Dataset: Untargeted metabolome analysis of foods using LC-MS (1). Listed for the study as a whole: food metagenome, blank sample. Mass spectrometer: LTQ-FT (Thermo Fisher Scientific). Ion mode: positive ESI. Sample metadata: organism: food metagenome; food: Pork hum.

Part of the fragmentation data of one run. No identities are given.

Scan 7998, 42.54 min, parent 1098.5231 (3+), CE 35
- 801.597,"8"
- 995.995,"3"
- 1004.742,"14"
- 1010.699,"7"
- 1016.954,"4"
- 1048.648,"9"
- 1054.456,"100"
- 1060.444,"51"
- 1061.328,"3"
- 1080.355,"6"
- 1081.308,"8"
- 1232.625,"7"
- 1515.625,"7"
- 1524.723,"13"
- 1580.932,"7"
- 1590.246,"81"
- 1591.218,"7"
- 1693.843,"7"
- 1889.107,"7"
- 1938.642,"8"
- 1942.098,"6"
- 1949.220,"8"
- 1961.342,"10"
- 1962.250,"4"
- 1963.216,"5"
- 1969.009,"29"
- 1970.759,"5"
- 1980.264,"39"
- 1981.622,"20"
- 1982.975,"7"
- 1984.529,"13"
- 1993.842,"3"
- 1998.131,"12"

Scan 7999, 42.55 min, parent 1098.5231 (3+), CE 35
- 914.872,"3"
- 1041.419,"4"
- 1080.776,"4"
- 1082.346,"7"
- 1083.105,"3"
- 1205.162,"5"
- 1216.477,"4"
- 1236.243,"4"
- 1242.076,"7"
- 1256.689,"5"
- 1410.789,"4"
- 1908.441,"14"
- 1917.597,"3"
- 1922.424,"9"
- 1943.952,"50"
- 1959.152,"5"
- 1966.380,"19"
- 1972.918,"5"
- 1974.154,"12"
- 1977.270,"12"
- 1978.764,"7"
- 1983.082,"17"
- 1987.164,"16"
- 1989.522,"14"
- 1990.824,"19"
- 1991.749,"19"
- 1997.340,"82"
- 1998.308,"100"

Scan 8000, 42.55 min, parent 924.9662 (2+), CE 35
- 361.239,"5"
- 458.442,"3"
- 678.372,"4"
- 757.281,"3"
- 765.530,"4"
- 801.031,"3"
- 805.926,"12"
- 808.907,"11"
- 814.919,"14"
- 823.888,"16"
- 835.786,"4"
- 836.539,"5"
- 844.472,"6"
- 849.482,"13"
- 850.720,"4"
- 858.448,"95"
- 867.508,"100"
- 875.025,"4"
- 882.605,"3"
- 906.951,"4"
- 909.438,"6"
- 1001.606,"5"
- 1048.368,"4"
- 1077.114,"5"
- 1167.740,"4"
- 1173.858,"6"
- 1224.417,"3"
- 1242.673,"4"
- 1373.770,"35"
- 1646.803,"10"

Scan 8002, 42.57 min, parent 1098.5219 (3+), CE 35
- 801.758,"9"
- 846.903,"3"
- 1004.906,"16"
- 1010.764,"7"
- 1016.836,"3"
- 1046.263,"4"
- 1047.419,"4"
- 1048.892,"10"
- 1054.462,"100"
- 1055.707,"5"
- 1057.351,"3"
- 1060.480,"49"
- 1063.650,"4"
- 1086.850,"4"
- 1124.753,"4"
- 1160.697,"3"
- 1515.870,"7"
- 1524.760,"17"
- 1581.293,"9"
- 1590.225,"84"
- 1591.146,"4"
- 1692.982,"4"
- 1864.143,"3"
- 1881.733,"11"
- 1907.456,"5"
- 1936.451,"3"
- 1942.052,"4"
- 1954.435,"17"
- 1957.558,"4"
- 1963.208,"7"
- 1973.049,"5"
- 1984.402,"22"
- 1987.011,"42"
- 1989.018,"3"
- 1997.601,"5"

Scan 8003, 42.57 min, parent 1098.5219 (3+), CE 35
- 1053.591,"4"
- 1080.480,"3"
- 1134.666,"3"
- 1263.912,"4"
- 1393.307,"8"
- 1864.558,"4"
- 1865.260,"11"
- 1898.738,"4"
- 1908.688,"11"
- 1910.871,"9"
- 1916.790,"10"
- 1922.238,"14"
- 1934.274,"10"
- 1934.973,"3"
- 1942.116,"8"
- 1943.305,"3"
- 1961.973,"6"
- 1964.327,"100"
- 1969.833,"5"
- 1975.137,"6"
- 1977.196,"4"
- 1987.010,"5"
- 1990.399,"8"
- 1992.804,"8"
- 1994.612,"5"

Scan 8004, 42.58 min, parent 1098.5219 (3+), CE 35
- 802.307,"3"
- 1004.880,"12"
- 1010.941,"8"
- 1031.146,"4"
- 1041.608,"4"
- 1046.302,"3"
- 1048.727,"10"
- 1054.735,"87"
- 1055.473,"3"
- 1057.516,"4"
- 1060.789,"47"
- 1084.913,"4"
- 1087.144,"12"
- 1218.131,"3"
- 1249.793,"3"
- 1474.745,"3"
- 1516.444,"9"
- 1525.126,"8"
- 1572.768,"4"
- 1581.091,"6"
- 1582.230,"4"
- 1590.640,"57"
- 1591.422,"6"
- 1693.193,"5"
- 1941.887,"42"
- 1945.740,"6"
- 1956.165,"7"
- 1958.140,"19"
- 1973.044,"8"
- 1975.841,"10"
- 1983.197,"12"
- 1985.962,"100"
- 1990.028,"10"
- 1990.804,"10"
- 1995.241,"10"

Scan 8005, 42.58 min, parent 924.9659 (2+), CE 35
- 748.422,"7"
- 756.412,"3"
- 767.390,"5"
- 801.043,"5"
- 805.986,"13"
- 809.048,"8"
- 814.998,"24"
- 817.869,"8"
- 824.050,"14"
- 835.840,"5"
- 849.408,"19"
- 853.467,"5"
- 858.423,"93"
- 867.507,"100"
- 872.617,"3"
- 907.202,"3"
- 909.622,"7"
- 965.559,"4"
- 985.161,"3"
- 1002.387,"4"
- 1014.354,"3"
- 1044.531,"3"
- 1242.692,"7"
- 1274.676,"4"
- 1373.785,"39"
- 1488.894,"4"
- 1646.840,"12"
- 1818.679,"8"

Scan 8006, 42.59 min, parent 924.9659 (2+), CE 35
- 361.160,"3"
- 476.178,"6"
- 767.334,"5"
- 788.431,"3"
- 805.889,"6"
- 815.162,"26"
- 823.914,"9"
- 824.580,"6"
- 849.830,"17"
- 858.714,"98"
- 859.679,"3"
- 867.643,"100"
- 868.512,"3"
- 907.124,"7"
- 1173.786,"6"
- 1242.701,"8"
- 1373.651,"26"
- 1374.591,"13"
- 1488.841,"4"
- 1646.626,"6"
- 1647.828,"6"
- 1814.367,"3"

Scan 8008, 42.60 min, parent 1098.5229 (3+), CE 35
- 802.127,"14"
- 1004.970,"13"
- 1010.926,"16"
- 1016.893,"4"
- 1046.589,"6"
- 1048.838,"17"
- 1054.324,"32"
- 1054.949,"69"
- 1060.736,"69"
- 1125.580,"4"
- 1160.312,"7"
- 1250.871,"5"
- 1516.080,"15"
- 1524.971,"17"
- 1581.962,"4"
- 1590.615,"100"
- 1693.733,"10"
- 1851.519,"4"
- 1874.073,"17"
- 1887.411,"8"
- 1916.734,"6"
- 1926.487,"5"
- 1949.080,"24"
- 1964.242,"4"
- 1964.969,"14"
- 1968.142,"5"
- 1971.755,"12"
- 1977.851,"14"
- 1981.089,"5"
- 1982.027,"7"
- 1986.305,"59"
- 1987.468,"94"
- 1989.197,"15"
- 1994.994,"29"
- 1997.526,"8"
- 1998.553,"8"

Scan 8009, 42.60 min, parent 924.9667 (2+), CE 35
- 361.199,"4"
- 476.292,"4"
- 748.396,"4"
- 767.635,"3"
- 800.910,"4"
- 805.899,"7"
- 806.648,"3"
- 809.190,"8"
- 815.161,"21"
- 823.900,"8"
- 824.647,"6"
- 844.892,"5"
- 849.645,"21"
- 850.924,"4"
- 853.778,"6"
- 858.629,"90"
- 867.658,"100"
- 907.603,"3"
- 1242.716,"6"
- 1373.640,"25"
- 1374.606,"12"
- 1488.718,"5"
- 1646.762,"9"
- 1647.788,"4"

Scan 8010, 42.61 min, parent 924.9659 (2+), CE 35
- 458.277,"5"
- 476.222,"5"
- 571.172,"5"
- 607.323,"7"
- 676.462,"4"
- 742.392,"5"
- 748.396,"7"
- 779.458,"4"
- 788.515,"3"
- 802.961,"3"
- 806.066,"11"
- 808.892,"10"
- 814.937,"18"
- 823.765,"13"
- 835.971,"3"
- 844.703,"7"
- 849.471,"29"
- 853.435,"6"
- 858.397,"100"
- 867.466,"97"
- 868.621,"3"
- 889.764,"4"
- 907.085,"7"
- 909.697,"9"
- 1032.588,"4"
- 1065.662,"3"
- 1077.030,"4"
- 1127.682,"4"
- 1145.842,"3"
- 1173.686,"8"
- 1242.620,"9"
- 1274.550,"7"
- 1373.761,"45"
- 1488.733,"7"
- 1646.826,"10"

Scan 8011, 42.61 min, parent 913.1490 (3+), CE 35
- 722.097,"28"
- 788.659,"25"
- 831.833,"17"
- 849.691,"30"
- 858.550,"38"
- 866.500,"15"
- 867.640,"37"
- 876.217,"18"
- 884.039,"13"
- 893.132,"34"
- 894.156,"20"
- 901.501,"31"
- 902.290,"12"
- 1000.265,"18"
- 1004.701,"63"
- 1005.612,"16"
- 1022.822,"20"
- 1057.502,"13"
- 1094.970,"17"
- 1144.704,"13"
- 1154.839,"15"
- 1239.502,"16"
- 1240.230,"13"
- 1259.749,"22"
- 1277.692,"14"
- 1296.839,"31"
- 1936.366,"29"
- 1943.492,"17"
- 1950.838,"19"
- 1960.571,"21"
- 1966.809,"19"
- 1976.763,"100"
- 1978.568,"92"
- 1985.426,"15"
- 1990.373,"30"
- 1999.631,"72"

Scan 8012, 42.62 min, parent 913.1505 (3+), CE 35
- 658.566,"8"
- 722.326,"9"
- 788.397,"7"
- 831.977,"12"
- 849.695,"15"
- 858.686,"51"
- 865.703,"8"
- 867.664,"44"
- 874.118,"9"
- 885.748,"16"
- 893.253,"29"
- 901.769,"21"
- 963.162,"7"
- 981.053,"16"
- 1004.580,"38"
- 1005.541,"12"
- 1023.132,"15"
- 1048.551,"22"
- 1062.616,"12"
- 1230.915,"9"
- 1239.850,"29"
- 1277.634,"6"
- 1296.379,"27"
- 1297.296,"8"
- 1929.364,"7"
- 1944.745,"29"
- 1952.409,"7"
- 1954.905,"9"
- 1955.564,"20"
- 1960.486,"7"
- 1963.572,"8"
- 1969.634,"14"
- 1982.819,"100"
- 1986.375,"7"
- 1999.355,"8"
- 1999.999,"14"

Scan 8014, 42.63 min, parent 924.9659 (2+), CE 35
- 476.276,"5"
- 707.940,"4"
- 748.267,"4"
- 749.428,"4"
- 806.090,"8"
- 809.028,"7"
- 815.141,"27"
- 817.699,"3"
- 823.881,"13"
- 824.565,"5"
- 844.963,"3"
- 849.639,"19"
- 858.609,"90"
- 867.652,"100"
- 907.131,"3"
- 1242.667,"7"
- 1275.657,"3"
- 1373.658,"25"
- 1374.711,"13"
- 1488.726,"6"
- 1646.786,"7"
- 1647.778,"4"

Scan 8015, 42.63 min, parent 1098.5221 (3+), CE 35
- 801.651,"4"
- 847.193,"5"
- 996.297,"5"
- 999.154,"5"
- 1004.878,"9"
- 1005.619,"5"
- 1011.149,"5"
- 1039.931,"4"
- 1048.609,"4"
- 1054.749,"100"
- 1056.750,"3"
- 1060.043,"7"
- 1060.691,"36"
- 1061.302,"11"
- 1080.985,"6"
- 1087.055,"5"
- 1087.707,"4"
- 1183.969,"4"
- 1191.999,"5"
- 1394.552,"5"
- 1525.078,"9"
- 1581.950,"6"
- 1590.151,"21"
- 1590.780,"56"
- 1693.771,"5"
- 1815.162,"6"
- 1924.048,"8"
- 1924.702,"4"
- 1940.839,"8"
- 1952.464,"9"
- 1961.460,"4"
- 1968.295,"43"
- 1977.843,"7"
- 1990.137,"4"
- 1998.690,"9"
- 1999.822,"18"

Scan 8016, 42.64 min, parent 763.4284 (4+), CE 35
- 638.556,"5"
- 705.462,"26"
- 713.561,"5"
- 729.726,"4"
- 730.686,"21"
- 732.645,"7"
- 748.836,"5"
- 808.722,"29"
- 841.663,"17"
- 842.355,"4"
- 850.725,"9"
- 851.383,"14"
- 871.358,"6"
- 874.296,"5"
- 874.898,"5"
- 887.221,"4"
- 892.073,"5"
- 896.537,"9"
- 936.382,"27"
- 948.790,"4"
- 1806.402,"7"
- 1868.423,"4"
- 1888.189,"29"
- 1937.490,"8"
- 1961.400,"48"
- 1963.174,"9"
- 1969.297,"4"
- 1974.932,"9"
- 1982.346,"45"
- 1987.313,"100"
- 1991.750,"10"
- 1993.997,"4"
- 1994.655,"9"
- 1998.373,"60"
- 1999.278,"13"
- 1999.999,"4"

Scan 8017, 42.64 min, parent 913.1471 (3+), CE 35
- 721.858,"8"
- 731.456,"7"
- 823.153,"8"
- 858.321,"20"
- 858.988,"7"
- 867.359,"20"
- 893.135,"22"
- 894.522,"8"
- 901.042,"9"
- 901.768,"19"
- 984.696,"7"
- 1004.578,"35"
- 1009.274,"8"
- 1013.810,"11"
- 1048.633,"18"
- 1062.501,"9"
- 1154.513,"8"
- 1239.776,"17"
- 1259.663,"13"
- 1287.304,"7"
- 1296.171,"21"
- 1857.614,"14"
- 1912.638,"16"
- 1914.292,"94"
- 1916.404,"8"
- 1919.028,"20"
- 1929.355,"14"
- 1930.213,"8"
- 1934.847,"8"
- 1958.939,"29"
- 1971.956,"37"
- 1978.542,"7"
- 1989.985,"100"
- 1991.102,"18"
- 1992.118,"17"
- 1995.623,"59"

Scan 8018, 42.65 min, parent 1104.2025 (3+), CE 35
- 678.571,"3"
- 1022.849,"13"
- 1082.613,"5"
- 1090.160,"4"
- 1174.942,"4"
- 1199.311,"4"
- 1201.772,"3"
- 1251.553,"3"
- 1426.823,"3"
- 1862.714,"6"
- 1864.142,"100"
- 1877.134,"4"
- 1882.224,"4"
- 1889.095,"30"
- 1898.149,"9"
- 1917.155,"4"
- 1934.731,"6"
- 1944.944,"11"
- 1948.715,"10"
- 1959.932,"12"
- 1967.658,"20"
- 1972.857,"26"
- 1976.666,"29"
- 1977.697,"20"
- 1979.076,"6"
- 1982.552,"3"
- 1984.697,"5"
- 1987.851,"32"
- 1989.645,"41"
- 1990.387,"22"
- 1995.153,"7"
- 1995.900,"21"
- 1997.448,"25"
- 1999.451,"3"

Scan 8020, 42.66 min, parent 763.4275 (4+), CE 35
- 665.748,"12"
- 702.355,"36"
- 705.041,"8"
- 705.797,"20"
- 730.649,"100"
- 732.550,"6"
- 734.127,"5"
- 745.130,"6"
- 750.912,"17"
- 808.698,"32"
- 809.555,"6"
- 841.219,"6"
- 841.963,"10"
- 850.766,"15"
- 851.427,"10"
- 863.689,"10"
- 887.318,"26"
- 896.655,"7"
- 897.699,"9"
- 917.662,"6"
- 925.253,"6"
- 936.312,"68"
- 974.107,"16"
- 1816.490,"5"
- 1898.446,"5"
- 1906.004,"18"
- 1907.959,"9"
- 1940.411,"13"
- 1956.261,"19"
- 1979.968,"9"
- 1985.505,"60"
- 1986.920,"14"
- 1994.317,"6"
- 1995.164,"18"
- 1997.511,"15"
- 1999.135,"16"

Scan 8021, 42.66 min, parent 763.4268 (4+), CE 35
- 665.807,"7"
- 702.463,"30"
- 730.823,"100"
- 731.694,"4"
- 750.984,"7"
- 820.996,"4"
- 842.268,"3"
- 863.817,"5"
- 887.476,"21"
- 936.425,"46"
- 937.137,"3"
- 974.040,"13"
- 1894.299,"5"
- 1947.814,"5"
- 1955.188,"4"
- 1956.044,"10"
- 1960.552,"11"
- 1961.466,"6"
- 1966.047,"6"
- 1967.776,"5"
- 1970.702,"35"
- 1974.704,"27"
- 1981.465,"10"
- 1982.155,"15"
- 1987.870,"6"
- 1992.472,"3"
- 1994.419,"28"
- 1996.322,"4"
- 1996.989,"16"
- 1999.536,"11"

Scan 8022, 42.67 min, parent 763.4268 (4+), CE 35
- 665.858,"6"
- 695.766,"3"
- 702.591,"30"
- 730.872,"100"
- 731.805,"3"
- 751.161,"8"
- 821.156,"5"
- 863.881,"5"
- 887.414,"12"
- 936.573,"47"
- 974.214,"12"
- 1925.421,"11"
- 1943.294,"6"
- 1973.883,"11"
- 1975.821,"4"
- 1994.828,"16"

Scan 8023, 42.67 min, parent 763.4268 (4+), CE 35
- 630.525,"7"
- 705.325,"17"
- 706.959,"9"
- 713.388,"12"
- 718.698,"7"
- 808.420,"46"
- 839.707,"9"
- 841.325,"15"
- 850.887,"19"
- 871.605,"7"
- 874.307,"6"
- 885.650,"9"
- 887.234,"9"
- 896.344,"6"
- 897.202,"11"
- 940.048,"8"
- 975.287,"6"
- 1020.867,"6"
- 1108.391,"6"
- 1862.332,"12"
- 1873.099,"6"
- 1900.884,"12"
- 1912.828,"35"
- 1916.644,"6"
- 1936.870,"32"
- 1946.381,"14"
- 1947.710,"59"
- 1955.011,"16"
- 1958.470,"8"
- 1966.615,"7"
- 1971.314,"11"
- 1974.397,"100"
- 1975.806,"42"
- 1980.762,"39"
- 1982.421,"18"
- 1994.432,"13"

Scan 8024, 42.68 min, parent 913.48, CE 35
- 494.126,"10"
- 591.872,"15"
- 672.270,"13"
- 703.488,"9"
- 721.595,"17"
- 722.313,"11"
- 733.375,"17"
- 771.573,"17"
- 776.859,"10"
- 788.360,"11"
- 795.403,"10"
- 800.061,"9"
- 811.362,"11"
- 832.247,"21"
- 838.976,"18"
- 846.336,"10"
- 849.378,"26"
- 850.466,"18"
- 858.629,"85"
- 867.639,"100"
- 869.304,"27"
- 872.026,"15"
- 876.058,"23"
- 878.080,"15"
- 880.076,"10"
- 880.801,"10"
- 884.020,"26"
- 886.165,"18"
- 887.726,"20"
- 889.324,"12"
- 890.155,"15"
- 893.223,"64"
- 897.089,"11"
- 899.221,"15"
- 901.363,"55"
- 902.017,"75"

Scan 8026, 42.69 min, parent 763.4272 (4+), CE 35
- 665.772,"9"
- 692.661,"4"
- 702.461,"22"
- 705.494,"7"
- 730.693,"100"
- 731.294,"7"
- 732.216,"4"
- 751.030,"9"
- 781.043,"4"
- 808.699,"13"
- 830.387,"7"
- 842.156,"5"
- 850.803,"5"
- 851.420,"8"
- 883.912,"4"
- 887.331,"13"
- 896.395,"9"
- 897.036,"5"
- 936.343,"54"
- 973.948,"16"
- 1838.260,"4"
- 1875.341,"4"
- 1911.029,"12"
- 1942.066,"7"
- 1950.618,"11"
- 1953.858,"9"
- 1959.701,"7"
- 1965.599,"8"
- 1969.567,"5"
- 1973.926,"5"
- 1975.444,"3"
- 1978.043,"8"
- 1984.147,"38"
- 1987.056,"3"
- 1992.024,"8"
- 1992.943,"4"

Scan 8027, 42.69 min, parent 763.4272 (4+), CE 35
- 638.751,"4"
- 665.834,"7"
- 702.524,"26"
- 703.361,"5"
- 730.802,"100"
- 731.648,"4"
- 751.059,"4"
- 821.083,"6"
- 863.814,"4"
- 887.412,"19"
- 936.460,"47"
- 937.189,"4"
- 974.171,"13"
- 1921.131,"5"
- 1970.255,"14"

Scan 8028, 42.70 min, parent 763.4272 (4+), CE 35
- 665.695,"5"
- 666.305,"4"
- 702.631,"28"
- 730.951,"100"
- 732.153,"4"
- 751.015,"5"
- 863.823,"9"
- 887.469,"20"
- 936.547,"47"
- 974.377,"11"
- 1932.275,"3"

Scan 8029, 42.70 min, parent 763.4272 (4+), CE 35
- 637.748,"11"
- 705.167,"10"
- 727.958,"7"
- 741.409,"11"
- 747.514,"12"
- 748.886,"10"
- 808.326,"20"
- 828.714,"9"
- 841.814,"12"
- 850.579,"8"
- 874.491,"17"
- 878.531,"8"
- 879.770,"10"
- 891.695,"8"
- 896.304,"10"
- 936.416,"10"
- 1012.522,"18"
- 1761.506,"14"
- 1821.912,"100"
- 1827.017,"9"
- 1856.930,"11"
- 1918.080,"18"
- 1922.634,"7"
- 1934.943,"12"
- 1939.361,"7"
- 1944.691,"30"
- 1963.409,"17"
- 1965.544,"8"
- 1974.069,"76"
- 1982.373,"52"
- 1983.373,"63"
- 1984.344,"44"
- 1985.985,"30"
- 1993.402,"30"
- 1996.740,"10"
- 1997.637,"8"

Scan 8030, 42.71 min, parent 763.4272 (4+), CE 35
- 665.977,"10"
- 702.774,"27"
- 731.044,"100"
- 751.219,"6"
- 821.206,"6"
- 863.939,"8"
- 887.682,"15"
- 936.778,"53"
- 974.431,"12"
- 1868.031,"7"
- 1914.867,"3"

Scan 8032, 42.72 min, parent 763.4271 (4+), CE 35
- 665.804,"11"
- 702.496,"27"
- 730.860,"100"
- 731.818,"7"
- 750.851,"6"
- 820.979,"5"
- 863.570,"7"
- 871.812,"3"
- 887.392,"17"
- 936.517,"54"
- 974.043,"8"
- 1889.054,"9"
- 1916.232,"4"
- 1925.400,"11"
- 1928.780,"6"
- 1948.139,"18"
- 1951.232,"20"
- 1958.078,"3"
- 1967.856,"13"
- 1972.912,"7"
- 1977.005,"14"
- 1980.308,"5"
- 1981.492,"12"
- 1988.225,"3"
- 1990.877,"9"
- 1992.732,"6"

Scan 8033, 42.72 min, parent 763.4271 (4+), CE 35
- 665.943,"6"
- 702.642,"24"
- 730.918,"100"
- 731.937,"4"
- 751.102,"5"
- 821.044,"4"
- 863.848,"5"
- 887.458,"14"
- 936.589,"47"
- 974.287,"14"
- 1960.460,"34"
- 1978.736,"3"
- 1988.285,"5"
- 1998.563,"3"

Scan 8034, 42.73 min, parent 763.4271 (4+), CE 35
- 495.435,"4"
- 629.878,"4"
- 656.170,"4"
- 682.154,"6"
- 683.927,"4"
- 703.828,"5"
- 705.883,"4"
- 718.725,"5"
- 726.650,"6"
- 742.583,"4"
- 747.220,"6"
- 842.102,"5"
- 850.914,"7"
- 874.292,"5"
- 878.198,"6"
- 888.255,"4"
- 897.301,"5"
- 898.001,"7"
- 1007.246,"5"
- 1075.345,"4"
- 1128.545,"5"
- 1869.747,"9"
- 1878.730,"4"
- 1883.469,"10"
- 1885.021,"48"
- 1914.379,"5"
- 1942.626,"6"
- 1947.617,"4"
- 1949.921,"70"
- 1956.829,"100"
- 1963.420,"18"
- 1966.052,"20"
- 1967.471,"5"
- 1971.216,"9"
- 1983.278,"4"
- 1999.080,"16"

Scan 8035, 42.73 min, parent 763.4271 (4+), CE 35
- 666.065,"6"
- 702.816,"33"
- 731.028,"100"
- 732.281,"4"
- 751.289,"5"
- 821.187,"4"
- 863.789,"8"
- 887.808,"14"
- 936.525,"22"
- 937.141,"28"
- 974.464,"10"
- 1955.827,"5"
- 1979.303,"4"
- 1982.160,"3"
- 1983.707,"7"
- 1992.990,"7"

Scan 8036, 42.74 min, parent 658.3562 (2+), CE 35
- 470.302,"82"
- 471.141,"3"
- 569.396,"4"
- 585.048,"5"
- 649.425,"3"
- 723.106,"6"
- 846.460,"100"
- 847.531,"7"
- 957.712,"4"

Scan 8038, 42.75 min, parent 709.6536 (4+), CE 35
- 611.851,"7"
- 634.996,"4"
- 648.664,"26"
- 649.670,"4"
- 676.926,"100"
- 677.688,"4"
- 679.142,"7"
- 781.684,"6"
- 791.931,"4"
- 815.682,"19"
- 816.865,"3"
- 845.745,"6"
- 864.643,"50"
- 902.191,"24"
- 902.820,"5"
- 1961.450,"4"
- 1980.461,"4"
- 1983.586,"10"
- 1998.644,"12"

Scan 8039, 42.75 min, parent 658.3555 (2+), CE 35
- 470.381,"71"
- 584.832,"5"
- 829.341,"6"
- 846.476,"100"
- 847.681,"4"

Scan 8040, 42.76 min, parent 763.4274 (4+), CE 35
- 665.977,"7"
- 666.581,"5"
- 702.723,"32"
- 715.444,"4"
- 731.070,"100"
- 732.089,"6"
- 751.211,"5"
- 821.430,"4"
- 863.935,"8"
- 887.858,"22"
- 908.711,"4"
- 936.489,"27"
- 937.117,"28"
- 974.565,"6"
- 1853.360,"4"
- 1959.288,"10"
- 1993.444,"7"
- 1994.187,"5"
- 1999.485,"4"

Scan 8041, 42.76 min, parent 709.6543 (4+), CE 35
- 612.001,"7"
- 648.796,"36"
- 677.095,"100"
- 678.094,"4"
- 679.398,"5"
- 749.648,"4"
- 792.187,"9"
- 815.793,"25"
- 864.789,"60"
- 902.045,"10"
- 902.781,"26"
- 1881.058,"4"
- 1955.117,"4"
- 1969.517,"23"
- 1970.724,"7"
- 1976.237,"5"
- 1986.535,"7"
- 1988.585,"25"
- 1990.339,"3"
- 1997.297,"3"

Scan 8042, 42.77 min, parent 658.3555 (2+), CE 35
- 470.319,"96"
- 471.322,"11"
- 569.403,"5"
- 584.946,"8"
- 649.490,"5"
- 747.425,"5"
- 829.280,"6"
- 846.530,"100"
- 847.505,"38"

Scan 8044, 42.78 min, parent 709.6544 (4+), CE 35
- 612.038,"4"
- 634.772,"4"
- 648.642,"28"
- 676.973,"100"
- 677.965,"4"
- 678.955,"3"
- 749.291,"4"
- 791.914,"5"
- 815.718,"19"
- 845.687,"4"
- 864.655,"57"
- 902.353,"29"
- 1908.439,"6"
- 1962.854,"16"
- 1968.554,"4"
- 1988.095,"4"
- 1993.401,"39"
- 1995.574,"4"
- 1999.148,"15"
- 1999.929,"5"

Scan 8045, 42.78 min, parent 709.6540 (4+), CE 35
- 612.006,"7"
- 648.812,"22"
- 677.037,"100"
- 678.161,"3"
- 679.392,"6"
- 749.273,"4"
- 792.141,"11"
- 815.746,"16"
- 864.808,"57"
- 902.489,"24"
- 1953.300,"4"
- 1984.285,"7"
- 1996.820,"5"
